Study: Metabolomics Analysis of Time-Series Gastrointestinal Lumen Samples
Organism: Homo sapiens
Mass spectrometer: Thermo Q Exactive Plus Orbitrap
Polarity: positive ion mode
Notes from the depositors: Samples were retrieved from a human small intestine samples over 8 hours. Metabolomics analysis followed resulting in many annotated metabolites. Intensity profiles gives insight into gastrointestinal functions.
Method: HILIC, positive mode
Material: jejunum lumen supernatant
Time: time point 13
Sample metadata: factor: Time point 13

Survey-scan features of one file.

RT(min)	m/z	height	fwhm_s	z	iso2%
5.45	212.1135	1.0e6	4	-	-
5.45	118.0865	7.5e5	8	-	-
5.45	226.1445	6.6e5	3	-	-
5.45	189.1239	5.3e5	3	-	-
5.45	85.0762	4.4e5	3	-	-
5.45	494.3600	4.3e5	7	1	-
5.46	118.0654	2.9e6	4	-	-
5.46	113.1637	2.6e6	3	-	-
5.46	72.0809	1.0e6	1	-	-
5.46	508.3759	6.3e5	7	1	-
5.46	293.1868	3.8e5	3	-	-
5.46	243.1136	4.0e5	5	-	-
5.47	271.1296	4.8e5	7	-	-
5.47	208.0973	4.6e5	6	-	-
5.47	236.1286	3.9e5	6	-	-
5.48	510.3567	2.2e6	3	1	5
5.49	74.0966	1.5e6	4	-	-
5.49	393.2757	8.4e5	3	1	-
5.49	320.1613	7.5e5	2	1	-
5.49	511.3044	5.6e5	2	-	-
5.49	258.2073	5.0e5	2	-	-
5.49	205.0979	3.9e5	3	-	-
5.50	234.1356	1.7e6	3	1	-
5.50	137.0713	5.6e5	26	-	-
5.50	528.3004	5.6e5	5	1	-
5.50	152.0710	5.2e5	7	-	-
5.50	237.0877	4.4e5	3	-	-
5.50	384.1511	5.9e5	3	-	-
5.50	499.3039	5.1e5	2	-	-
5.50	246.1707	4.2e5	3	-	-
5.51	550.3879	8.0e5	2	1	-
5.51	338.3426	5.6e5	22	-	-
5.51	264.1351	3.9e5	5	-	-
5.51	226.1809	3.9e5	11	-	-
5.52	545.3633	2.0e6	5	1	-
5.52	509.2886	9.4e5	2	1	-
5.52	544.2414	5.1e5	3	-	-
5.53	129.3304	2.0e6	3	-	-
5.53	116.0686	1.6e6	3	1	-
5.53	129.3335	1.3e6	3	-	-
5.53	558.3587	1.2e6	3	1	-
5.53	116.0712	9.8e5	3	-	-
5.53	126.0223	8.4e5	3	-	-
5.53	120.5712	7.7e5	3	-	-
5.53	119.0858	7.1e5	3	-	-
5.53	381.3120	5.3e5	3	-	-
5.53	129.5812	5.2e5	3	-	-
5.53	120.5740	5.1e5	3	-	-
5.53	116.3195	3.9e5	3	-	-
5.53	503.3038	1.8e6	3	1	-
5.53	125.0738	1.6e6	3	-	-
5.53	91.0544	1.3e6	3	-	-
5.53	105.0701	1.0e6	3	-	-
5.53	125.0767	9.3e5	3	-	-
5.53	359.3277	5.2e5	3	-	-
5.53	313.2744	5.1e5	2	-	-
5.53	128.0623	4.3e5	2	-	-
5.53	125.3246	4.2e5	3	-	-
5.54	233.1503	6.4e5	3	-	-
5.54	500.5101	4.9e5	4	-	-
5.54	224.1287	4.2e5	2	-	-
5.54	494.3252	3.9e5	2	-	-
5.55	544.3416	9.5e5	2	1	-
5.56	118.0654	2.9e6	4	-	-
5.56	498.2896	8.1e5	3	-	-
5.56	515.3162	6.2e5	3	-	-
5.56	480.2787	4.3e5	4	1	-
5.56	741.2781	2.0e6	3	1	11
5.56	60.0447	1.3e6	25	-	-
5.56	206.0816	7.1e5	3	-	-
5.56	312.1299	5.9e5	3	-	-
5.57	448.3068	2.8e6	3	1	-
5.57	430.2962	1.5e6	3	1	-
5.58	141.0007	2.6e6	5	-	-
5.59	88.0759	2.9e6	7	-	-
5.59	195.1134	7.4e5	4	1	-
5.59	416.3017	6.9e5	4	1	-
5.60	130.0827	1.1e6	2	-	-
5.60	130.0858	7.5e5	2	-	-
5.60	381.3121	6.2e5	2	1	-
5.60	573.3580	5.3e5	2	-	-
5.60	542.3230	4.2e5	2	-	-
5.61	578.3944	5.9e5	2	-	-
5.61	124.0873	4.0e5	13	-	-
5.61	124.0828	2.0e6	2	-	-
5.61	554.3944	1.7e6	2	-	-
5.61	124.0856	1.1e6	2	-	-
5.61	196.0974	8.8e5	3	-	-
5.61	124.3336	5.1e5	2	-	-
5.62	308.2955	1.2e6	2	1	-
5.62	503.3174	5.3e5	2	-	-
5.62	496.1336	4.4e5	3	-	-
5.63	118.0654	2.9e6	8	1	-
5.63	247.1183	2.0e6	3	1	-
5.63	358.2709	1.7e6	3	1	-
5.63	746.3977	1.5e6	2	1	-
5.64	436.1978	6.6e5	3	-	-
5.64	135.1019	5.5e5	43	-	-
5.64	494.3256	3.0e6	3	1	-
5.64	141.0007	2.4e6	4	-	-
5.64	250.1117	1.0e6	4	-	-
5.64	515.3163	7.5e5	3	1	-
5.64	713.2838	5.7e5	4	1	-
5.64	214.0307	5.2e5	9	-	-
5.64	502.3018	4.1e5	3	-	-
5.65	504.3155	2.7e6	2	1	6
5.65	482.3258	1.5e6	2	1	-
5.65	603.4058	1.4e6	3	1	-
5.65	164.0380	9.2e5	4	-	-
5.65	63.9289	7.8e5	2	-	-
5.65	579.4020	4.0e5	2	1	-
5.66	169.2575	1.1e6	4	-	-
5.66	324.2905	9.0e5	2	-	-
5.66	66.1156	6.3e5	4	-	-
5.66	482.3610	5.4e5	2	-	-
5.66	536.3467	5.2e5	2	-	-
5.66	68.1297	4.4e5	4	-	-
5.66	463.2342	4.0e5	2	-	-
5.67	526.2660	2.4e6	2	1	4
5.67	295.1694	8.9e5	5	-	-
5.67	550.3600	3.9e5	2	-	-
5.68	199.0831	1.7e6	3	1	-
5.68	470.2662	6.1e5	3	1	-
5.68	181.0725	6.0e5	3	-	-
5.68	214.0351	4.9e5	2	-	-
5.68	500.2762	4.7e5	2	-	-
5.68	397.3072	4.5e5	5	1	-
5.68	466.3172	4.5e5	3	1	-
5.68	495.3804	4.1e5	13	-	-
5.68	246.1343	1.9e6	10	1	-
5.68	468.3096	1.7e6	2	1	-
5.68	454.2941	6.4e5	2	1	-
5.68	160.2010	6.1e5	3	-	-
5.69	476.2784	1.8e6	2	1	-
5.69	377.2808	7.5e5	2	1	-
5.69	168.1024	5.7e5	4	-	-
5.69	412.1825	5.1e5	3	1	-
5.69	304.2642	4.5e5	2	-	-
5.69	266.1394	4.2e5	14	-	-
5.70	312.1310	2.9e6	3	1	-
5.70	104.1072	2.0e6	4	-	-
5.70	384.1511	1.0e6	3	1	-
5.70	374.2547	6.6e5	4	1	-
5.70	182.0817	6.5e5	9	-	-
5.70	210.1131	6.0e5	11	1	-
5.70	175.1082	4.5e5	2	-	-
5.70	180.0883	4.4e5	3	-	-
5.71	247.1447	1.4e6	3	1	-
5.71	139.0254	1.4e6	14	-	-
5.71	156.0520	6.1e5	13	-	-
5.71	292.1551	5.6e5	3	-	-
5.72	288.1238	2.3e6	3	1	-
5.73	538.3211	6.8e5	2	-	-
5.73	574.3602	4.9e5	3	-	-
5.73	194.1855	3.9e5	4	-	-
5.74	509.3600	1.3e6	5	-	-
5.74	468.2503	8.7e5	3	1	-
5.74	127.0392	8.4e5	5	-	-
5.74	418.2632	6.9e5	3	1	-
5.74	546.3287	6.7e5	3	1	-
5.74	214.1464	6.2e5	10	1	-
5.74	185.1290	5.0e5	3	-	-
5.75	196.0974	3.0e6	5	1	-
5.75	204.0873	5.0e5	4	-	-
5.75	199.1559	4.5e5	2	-	-
5.76	324.1298	2.6e6	4	1	-
5.76	85.1324	2.4e6	2	-	-
5.76	329.0850	1.0e6	4	-	-
5.76	141.0007	2.5e6	17	-	-
5.76	401.3384	2.0e6	2	1	-
5.76	245.0597	2.0e6	6	1	3
5.76	77.0388	1.6e6	29	-	-
5.76	219.1133	1.5e6	4	-	-
5.76	528.3003	1.5e6	3	1	-
5.76	298.1868	9.9e5	4	1	-
5.76	270.1555	8.1e5	4	-	-
5.76	244.0975	8.0e5	29	-	-
5.76	531.3115	7.7e5	2	1	-
5.76	275.1109	7.0e5	3	-	-
5.76	253.1289	6.9e5	4	1	-
5.76	118.0865	6.1e5	16	-	-
5.76	510.3629	4.1e5	4	-	-
5.77	481.3282	2.4e6	3	1	-
5.77	337.1878	1.2e6	2	1	-
5.77	446.2911	1.0e6	3	1	-
5.77	462.3225	9.1e5	3	1	-
5.77	307.1772	8.5e5	2	-	-
5.77	290.1176	6.6e5	5	1	-
5.77	166.0867	6.6e5	14	1	-
5.77	214.1495	6.2e5	3	-	-
5.77	742.4657	5.8e5	2	1	-
5.77	585.2668	4.7e5	2	-	-
5.78	90.0915	1.1e6	1	-	-
5.78	222.1131	9.4e5	9	-	-
5.78	120.0810	8.4e5	3	-	-
5.78	278.1617	6.8e5	3	-	-
5.78	480.3331	6.1e5	5	-	-
5.78	60.0641	4.7e5	42	-	-
5.78	337.2242	4.2e5	2	-	-
5.78	354.1666	3.9e5	3	-	-
